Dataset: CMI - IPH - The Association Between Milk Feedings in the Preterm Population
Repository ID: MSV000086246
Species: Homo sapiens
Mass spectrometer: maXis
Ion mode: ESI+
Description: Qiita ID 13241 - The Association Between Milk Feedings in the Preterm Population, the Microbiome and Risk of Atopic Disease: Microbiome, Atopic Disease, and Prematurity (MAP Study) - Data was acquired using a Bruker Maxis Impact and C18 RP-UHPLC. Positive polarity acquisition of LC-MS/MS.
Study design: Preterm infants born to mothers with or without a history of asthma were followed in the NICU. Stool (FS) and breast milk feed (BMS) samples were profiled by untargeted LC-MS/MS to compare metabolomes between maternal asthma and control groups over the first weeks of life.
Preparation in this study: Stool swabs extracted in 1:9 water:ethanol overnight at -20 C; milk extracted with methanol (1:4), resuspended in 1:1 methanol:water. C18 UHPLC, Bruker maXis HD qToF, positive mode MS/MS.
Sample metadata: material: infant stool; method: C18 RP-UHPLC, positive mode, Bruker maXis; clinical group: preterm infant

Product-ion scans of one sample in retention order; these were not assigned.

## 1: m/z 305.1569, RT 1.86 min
[305.1577,100]
[263.9056,6]
[137.0604,18]
[105.0325,6]

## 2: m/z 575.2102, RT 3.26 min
[575.2097,100]
[572.3200,17]
[572.0378,6]
[417.1573,5]
[365.1359,9]
[337.1036,12]
[323.1479,9]
[265.1416,8]
[181.0535,7]

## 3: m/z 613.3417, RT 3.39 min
[613.3420,100]
[611.3195,3]
[611.2749,4]
[338.1098,3]
[319.1051,11]
[301.0971,8]
[285.1285,4]
[268.1663,4]
[267.1567,3]
[263.0812,3]
[245.0713,6]
[181.0487,5]

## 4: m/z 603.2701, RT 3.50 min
[569.2086,9]
[441.1520,18]
[440.1442,18]
[417.1683,6]
[416.1665,33]
[415.1637,100]
[365.1367,7]
[343.1008,6]
[337.1081,8]
[307.1514,6]
[281.0883,12]
[265.1436,5]
[264.0852,12]
[263.1285,5]
[263.0801,96]
[246.0737,5]
[245.0706,63]
[227.0603,37]
[182.0537,5]
[181.0500,37]
[173.0601,5]
[165.0536,4]
[133.0996,8]

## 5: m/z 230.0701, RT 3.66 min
[216.0292,3]
[215.0222,42]
[202.0149,3]
[198.0158,2]
[197.0116,38]
[184.0045,8]
[179.0013,34]
[165.9932,9]
[163.0273,4]
[160.9903,32]
[150.0638,5]
[149.0594,50]
[147.9827,6]
[145.0160,5]
[106.0376,5]
[105.0338,100]
[100.9911,2]
[95.0509,3]
[77.0394,9]

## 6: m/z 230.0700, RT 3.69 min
[215.0241,19]
[197.0113,17]
[184.0060,8]
[181.0950,5]
[179.0023,16]
[160.9913,16]
[150.0607,6]
[149.0596,54]
[139.0077,6]
[117.0019,5]
[106.0380,14]
[105.0338,100]

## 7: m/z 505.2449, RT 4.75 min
[505.2423,7]
[503.2871,7]
[430.1733,10]
[414.1223,5]
[413.1148,11]
[341.2228,6]
[335.2003,8]
[330.2143,26]
[329.2128,74]
[322.1870,5]
[321.1856,25]
[313.2113,6]
[312.2060,19]
[311.2015,100]
[305.1924,5]
[293.1908,12]
[286.1895,10]
[285.1854,49]
[269.1533,9]
[267.1585,8]
[265.1404,5]
[261.1068,9]
[259.0932,7]
[245.1590,10]
[241.1243,16]
[231.1359,5]
[223.1127,28]
[217.1216,6]
[209.0828,6]
[207.1027,5]
[199.0759,8]
[195.0861,12]
[193.1244,9]
[177.1277,5]
[165.0911,7]
[137.0604,7]

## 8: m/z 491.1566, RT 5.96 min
[477.1136,3]
[476.1121,15]
[475.1090,48]
[390.0955,3]
[389.0929,12]
[372.0862,5]
[371.0820,22]
[353.0725,2]
[345.0657,5]
[335.1004,11]
[334.0974,100]
[327.0564,2]
[285.0658,11]
[273.0778,3]
[267.0552,10]
[249.0445,5]
[215.0235,14]
[197.0130,14]
[179.0024,11]
[160.9914,10]
[150.0636,11]
[149.0603,97]
[106.0375,6]
[105.0341,64]

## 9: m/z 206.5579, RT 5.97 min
[202.0171,10]
[199.0465,5]
[197.0127,67]
[184.0033,10]
[179.0029,61]
[165.9926,15]
[161.9942,6]
[160.9917,50]
[147.9843,10]
[106.0378,14]
[105.0339,100]
[81.0338,7]
[77.0389,12]

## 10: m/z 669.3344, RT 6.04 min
[669.3323,17]
[392.2406,6]
[391.2383,32]
[375.2290,4]
[374.2316,22]
[373.2280,100]
[371.2126,3]
[356.2219,8]
[355.2177,25]
[353.2017,3]
[353.0797,10]
[338.1118,6]
[337.2065,4]
[337.1067,8]
[163.0753,3]
[149.0592,3]

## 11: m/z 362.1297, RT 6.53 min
[215.0236,7]
[197.0129,5]
[179.0010,3]
[164.0800,4]
[163.0763,59]
[106.0376,4]
[105.0342,100]
[77.0392,2]

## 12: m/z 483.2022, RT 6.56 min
[483.2005,100]
[481.2260,10]
[309.2948,8]
[308.2958,10]
[273.1096,7]
[267.1271,5]
[237.1058,4]
[233.0777,20]
[209.0748,6]
[179.1071,4]
[179.0062,4]
[175.0307,6]
[165.0512,5]
[163.0740,6]
[149.0592,4]
[123.0792,6]
[123.0442,5]
[121.1005,8]
[105.0336,11]
